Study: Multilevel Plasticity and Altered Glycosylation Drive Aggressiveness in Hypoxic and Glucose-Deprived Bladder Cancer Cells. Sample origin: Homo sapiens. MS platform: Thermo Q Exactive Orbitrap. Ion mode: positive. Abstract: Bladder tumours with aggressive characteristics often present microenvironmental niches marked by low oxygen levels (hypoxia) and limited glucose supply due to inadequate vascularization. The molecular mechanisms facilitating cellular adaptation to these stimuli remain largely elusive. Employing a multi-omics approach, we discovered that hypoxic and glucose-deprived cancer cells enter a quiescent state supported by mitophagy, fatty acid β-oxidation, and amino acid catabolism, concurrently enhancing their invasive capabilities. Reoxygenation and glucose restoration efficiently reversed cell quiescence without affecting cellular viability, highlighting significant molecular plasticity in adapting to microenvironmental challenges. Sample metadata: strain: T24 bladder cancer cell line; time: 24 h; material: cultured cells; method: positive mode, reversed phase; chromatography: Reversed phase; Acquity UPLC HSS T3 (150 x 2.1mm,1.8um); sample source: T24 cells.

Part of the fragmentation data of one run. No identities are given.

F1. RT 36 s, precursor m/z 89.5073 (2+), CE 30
56.9657   94 | 67.5107   11 | 71.9301   14 | 71.9410   14 | 72.0452   999 | 72.0816   144 | 72.9380   95 | 73.0486   36 | 74.9985   32 | 87.0047   60 | 108.9588   14 | 112.9675   11 | 113.9640   168 | 131.9747   36

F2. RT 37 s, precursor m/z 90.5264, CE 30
56.9656   999 | 65.0395   35 | 70.0134   20 | 71.0300   48 | 72.0815   38 | 72.9379   140 | 73.0486   51 | 79.0186   107 | 88.0240   42

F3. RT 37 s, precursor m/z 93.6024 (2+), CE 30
50.5167   24 | 53.0395   23 | 56.0503   31 | 57.0582   444 | 58.0661   130 | 58.9986   12 | 59.5220   70 | 62.0247   133 | 68.5272   11 | 70.0659   109 | 71.0299   999 | 71.0738   523 | 71.5304   51 | 71.5756   45 | 72.0816   197 | 80.0352   71 | 82.0145   76 | 84.0815   154 | 85.0893   29 | 91.0549   13 | 100.0248   36 | 112.1125   194 | 113.1162   21 | 164.9591   10

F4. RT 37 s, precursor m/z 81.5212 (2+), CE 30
51.4666   29 | 53.0394   212 | 56.9656   414 | 58.5054   47 | 58.9986   72 | 59.5222   297 | 59.5246   48 | 60.9585   50 | 62.0246   69 | 63.0075   122 | 63.9925   28 | 65.9944   535 | 67.1549   34 | 67.5108   39 | 71.0300   999 | 73.3802   28 | 77.5344   29 | 77.5630   31 | 77.9876   31 | 79.0550   744 | 79.4384   40 | 87.1636   33 | 100.0247   89

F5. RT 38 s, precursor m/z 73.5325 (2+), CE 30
50.5168   78 | 51.0581   159 | 53.0030   91 | 54.9273   90 | 55.0551   514 | 56.0502   152 | 56.8983   89 | 58.0660   155 | 58.9986   170 | 59.5219   999 | 71.0299   928 | 82.0141   117 | 84.0813   365 | 100.0245   92 | 128.7524   91 | 132.3214   87 | 145.9807   95

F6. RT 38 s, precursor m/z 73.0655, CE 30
50.5166   35 | 51.0583   16 | 53.0030   92 | 55.0189   23 | 55.0551   171 | 58.0422   24 | 58.0660   20 | 58.9986   19 | 59.5220   169 | 62.0246   25 | 68.0505   16 | 68.5274   33 | 71.0300   202 | 73.0656   999

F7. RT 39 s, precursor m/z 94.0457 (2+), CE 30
50.5167   18 | 57.0582   87 | 58.0661   22 | 58.9988   26 | 59.5220   87 | 60.0223   13 | 62.0247   152 | 62.5251   17 | 68.5272   18 | 70.0661   22 | 71.0299   999 | 71.0738   81 | 71.5304   159 | 71.5756   14 | 72.0286   45 | 72.0815   34 | 80.0351   84 | 80.5357   13 | 82.0145   65 | 82.5378   12 | 84.0815   31 | 100.0249   56 | 112.1124   40

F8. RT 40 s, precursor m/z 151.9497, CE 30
66.0198   26 | 68.9829   999 | 69.9837   447 | 70.9425   28 | 70.9806   37 | 79.9534   29 | 82.0145   964 | 83.0150   405 | 84.0120   158 | 86.9933   282 | 87.9943   131 | 100.0250   496 | 101.0257   268 | 105.0040   56 | 107.9604   466 | 110.0091   382 | 111.0099   220 | 118.0351   115 | 128.0194   818 | 129.0204   382 | 130.0174   47 | 146.0300   60 | 147.0305   30

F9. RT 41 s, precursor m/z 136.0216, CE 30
109.0111   17 | 136.0217   999

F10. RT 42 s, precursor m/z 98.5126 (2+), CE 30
55.0552   67 | 56.9431   16 | 56.9656   121 | 57.0344   12 | 71.0500   12 | 71.9410   44 | 72.9379   226 | 74.9984   58 | 75.4966   10 | 77.5012   13 | 77.9995   198 | 79.0549   159 | 81.0706   530 | 84.0034   12 | 86.5061   99 | 87.0047   932 | 87.5061   44 | 90.9483   30 | 96.0098   52 | 98.5125   15 | 108.9587   63 | 112.9673   126 | 113.9641   999 | 114.9654   31 | 131.9744   244

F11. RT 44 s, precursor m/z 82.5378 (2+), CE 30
50.5166   24 | 55.0550   19 | 58.9987   51 | 59.5220   207 | 60.0224   25 | 62.0247   134 | 68.5271   45 | 71.0299   999 | 71.5305   120 | 72.0286   18 | 80.0352   126 | 92.6201   12 | 100.0247   82 | 101.0256   12 | 105.0818   11 | 141.8529   11 | 147.6948   11

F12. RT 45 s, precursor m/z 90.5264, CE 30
56.9657   999 | 62.9826   80 | 65.0030   43 | 71.0298   97 | 72.9381   48 | 76.9876   45
